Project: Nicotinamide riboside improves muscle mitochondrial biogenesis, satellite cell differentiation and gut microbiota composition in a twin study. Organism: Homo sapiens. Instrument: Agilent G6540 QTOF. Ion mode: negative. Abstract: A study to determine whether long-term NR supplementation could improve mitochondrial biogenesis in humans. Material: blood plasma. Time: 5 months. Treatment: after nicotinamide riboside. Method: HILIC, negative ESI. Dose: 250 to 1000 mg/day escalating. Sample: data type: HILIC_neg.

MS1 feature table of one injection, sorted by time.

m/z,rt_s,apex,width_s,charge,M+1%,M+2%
765.003,665,9.6e2,20,-,-,-
887.001,665,9.5e2,9,-,-,-
783.007,665,9.0e2,13,-,-,-
835.018,665,9.0e2,5,-,-,-
841.006,665,8.7e2,31,-,-,-
236.980,665,8.6e2,4,-,-,-
414.994,666,1.1e3,11,-,-,-
699.003,666,1.1e3,32,-,-,-
754.999,666,1.1e3,23,-,-,-
513.001,666,1.0e3,23,-,-,-
713.004,666,1.0e3,23,1,42,97
291.001,666,9.9e2,12,-,-,-
703.002,666,9.7e2,17,-,-,-
761.006,666,9.4e2,21,-,-,-
927.007,666,9.2e2,45,-,-,-
399.000,666,9.2e2,6,-,-,-
775.006,666,9.2e2,18,-,-,-
683.004,666,8.6e2,18,-,-,-
977.005,666,8.2e2,20,-,-,-
917.005,666,8.1e2,17,-,-,-
500.997,666,1.2e3,10,-,-,-
180.989,666,1.0e3,5,-,-,-
777.006,666,1.0e3,32,-,-,-
444.992,666,1.0e3,9,-,-,-
751.004,666,1.0e3,52,-,-,-
384.989,666,9.5e2,4,-,-,-
223.001,666,8.8e2,2,-,-,-
849.006,666,8.8e2,34,-,-,-
785.015,666,8.4e2,9,-,-,-
899.005,666,8.3e2,32,-,-,-
590.995,667,1.2e3,31,-,-,-
514.999,667,1.1e3,18,-,-,-
729.001,667,9.8e2,29,-,-,-
861.004,667,9.4e2,29,-,-,-
931.008,667,9.3e2,25,-,-,-
446.996,667,8.8e2,8,-,-,-
284.996,667,8.8e2,10,-,-,-
891.007,667,8.6e2,29,-,-,-
883.007,667,8.6e2,28,-,-,-
991.016,667,7.8e2,13,-,-,-
456.998,667,1.0e3,4,-,-,-
781.009,667,8.9e2,11,-,-,-
833.009,667,8.3e2,12,-,-,-
727.010,667,7.9e2,5,-,-,-
663.000,668,1.1e3,16,1,39,-
352.992,668,1.1e3,12,-,-,-
705.000,668,1.0e3,33,-,-,-
286.986,668,9.5e2,4,-,-,-
869.007,668,9.2e2,37,-,-,-
582.996,669,1.1e3,33,-,-,-
731.003,669,1.1e3,64,-,-,-
627.001,669,1.1e3,23,-,-,-
690.999,669,1.0e3,31,-,-,-
334.988,669,1.0e3,6,-,-,-
310.990,669,9.8e2,14,-,-,-
905.012,669,8.7e2,21,-,-,-
971.015,669,7.9e2,7,-,-,-
876.999,669,7.8e2,2,-,-,-
520.996,669,1.2e3,13,-,-,-
518.997,669,1.1e3,4,-,-,-
360.989,669,1.1e3,4,-,-,-
517.001,669,1.1e3,12,-,-,-
1043.011,669,8.4e2,20,-,-,-
875.009,669,7.9e2,21,-,-,-
616.999,670,1.2e3,38,-,-,-
670.997,670,1.2e3,10,-,-,-
499.000,670,1.1e3,8,-,-,-
708.999,670,1.1e3,43,-,-,-
324.996,670,1.0e3,7,-,-,-
746.998,670,1.0e3,30,-,-,-
633.004,670,1.0e3,9,-,-,-
703.007,670,9.0e2,4,-,-,-
951.004,670,8.3e2,35,-,-,-
412.994,670,1.1e3,13,-,-,-
588.999,670,1.1e3,19,-,-,-
566.998,670,1.1e3,17,-,-,-
462.998,670,1.1e3,19,-,-,-
560.994,670,9.5e2,4,-,-,-
682.996,670,9.1e2,9,-,-,-
857.007,670,9.1e2,47,-,-,-
889.007,670,8.3e2,7,-,-,-
820.998,670,8.1e2,6,-,-,-
331.000,670,7.9e2,14,-,-,-
673.000,671,1.2e3,30,-,-,-
636.999,671,1.1e3,13,-,-,-
881.000,671,1.0e3,11,-,-,-
785.004,671,9.4e2,37,-,-,-
885.007,671,8.1e2,18,-,-,-
719.005,672,1.1e3,28,-,-,-
679.004,672,1.1e3,18,-,-,-
783.007,672,1.1e3,24,-,-,-
725.004,672,9.7e2,37,-,-,-
845.007,672,9.5e2,7,-,-,-
923.010,672,8.5e2,48,-,-,-
937.005,672,8.5e2,32,-,-,-
208.985,672,7.9e2,9,-,-,-
398.995,672,1.1e3,7,-,-,-
707.002,672,1.1e3,40,-,-,-
348.993,672,1.0e3,10,-,-,-
801.002,672,9.9e2,35,-,-,-
897.009,672,9.8e2,24,-,-,-
957.003,672,8.9e2,6,-,-,-
863.004,672,8.1e2,12,-,-,-
877.014,672,8.1e2,5,-,-,-
446.991,673,1.2e3,15,-,-,-
723.000,673,1.1e3,32,-,-,-
364.996,673,9.2e2,18,-,-,-
817.005,673,8.8e2,76,-,-,-
727.002,673,1.2e3,68,-,-,-
486.998,673,1.1e3,15,-,-,-
761.000,673,9.9e2,4,-,-,-
609.001,673,9.8e2,6,-,-,-
759.006,673,9.3e2,9,-,-,-
1001.013,673,9.1e2,19,-,-,-
779.006,673,9.0e2,20,-,-,-
839.003,673,8.7e2,20,-,-,-
282.999,673,8.4e2,10,-,-,-
404.996,674,1.2e3,12,-,-,-
635.000,674,1.2e3,14,-,-,-
514.999,674,1.2e3,12,-,-,-
624.998,674,1.1e3,35,-,-,-
518.994,674,9.9e2,2,-,-,-
689.002,674,9.2e2,22,-,-,-
835.005,674,9.1e2,17,-,-,-
526.996,675,1.2e3,17,-,-,-
410.996,675,8.9e2,3,-,-,-
819.009,675,8.7e2,5,-,-,-
342.992,675,1.1e3,24,-,-,-
693.002,675,1.1e3,40,-,-,-
567.005,675,1.1e3,6,-,-,-
767.004,675,1.1e3,46,-,-,-
455.003,675,9.8e2,7,-,-,-
741.003,675,9.1e2,21,-,-,-
915.005,675,8.9e2,54,-,-,-
631.001,676,1.2e3,27,-,-,-
428.997,676,1.2e3,5,-,-,-
380.993,676,1.1e3,9,-,-,-
594.998,676,1.1e3,19,-,-,-
462.995,676,1.0e3,8,-,-,-
559.007,676,9.5e2,3,-,-,-
739.001,676,9.4e2,23,-,-,-
304.994,676,8.9e2,9,-,-,-
744.995,676,8.0e2,7,1,59,-
657.002,677,1.2e3,39,-,-,-
513.002,677,1.1e3,6,-,-,-
667.005,677,8.0e2,4,-,-,-
334.993,677,1.1e3,6,-,-,-
686.998,677,1.1e3,4,-,-,-
354.991,677,1.1e3,19,-,-,-
579.004,677,1.1e3,9,-,-,-
643.000,677,1.0e3,31,-,-,-
787.004,677,9.6e2,30,-,-,-
775.012,677,9.3e2,6,-,-,-
608.996,677,9.2e2,18,-,-,-
865.004,677,8.9e2,31,-,-,-
904.998,677,8.2e2,10,-,-,-
272.997,677,7.9e2,13,-,-,-
550.999,678,1.2e3,9,-,-,-
494.996,678,1.0e3,19,-,-,-
877.003,678,8.8e2,18,-,-,-
94.995,678,8.0e2,4,-,-,-
348.995,678,1.1e3,43,-,-,-
298.995,678,1.1e3,31,-,-,-
613.002,678,1.1e3,7,-,-,-
717.002,678,9.6e2,21,-,-,-
278.989,678,9.3e2,18,-,-,-
839.012,678,8.8e2,6,-,-,-
352.995,678,8.7e2,8,-,-,-
947.010,678,8.1e2,35,-,-,-
378.994,679,1.2e3,32,-,-,-
635.001,679,1.2e3,23,-,-,-
338.992,679,1.1e3,6,-,-,-
765.004,679,9.8e2,18,-,-,-
636.997,679,9.4e2,5,-,-,-
605.000,680,1.2e3,38,-,-,-
558.998,680,1.1e3,22,-,-,-
412.999,680,1.1e3,7,-,-,-
316.990,680,1.1e3,8,-,-,-
747.006,680,1.1e3,15,-,-,-
240.991,680,1.1e3,48,-,-,-
921.018,680,8.4e2,4,-,-,-
306.996,680,1.2e3,37,-,-,-
414.997,680,1.2e3,13,-,-,-
288.994,680,1.2e3,17,-,-,-
661.000,680,1.1e3,48,-,-,-
476.993,680,1.1e3,21,-,-,-
863.012,680,1.1e3,2,-,-,-
550.992,680,1.1e3,4,-,-,-
795.001,680,9.3e2,37,-,-,-
743.005,680,9.2e2,21,-,-,-
873.005,680,8.4e2,49,-,-,-
342.993,681,1.2e3,15,-,-,-
421.000,681,9.6e2,3,-,-,-
758.998,681,9.5e2,20,-,-,-
290.999,681,8.9e2,4,-,-,-
881.002,681,8.6e2,35,-,-,-
697.003,681,1.2e3,28,-,-,-
398.995,681,1.2e3,8,-,-,-
649.002,681,1.1e3,43,-,-,-
781.007,681,8.7e2,9,-,-,-
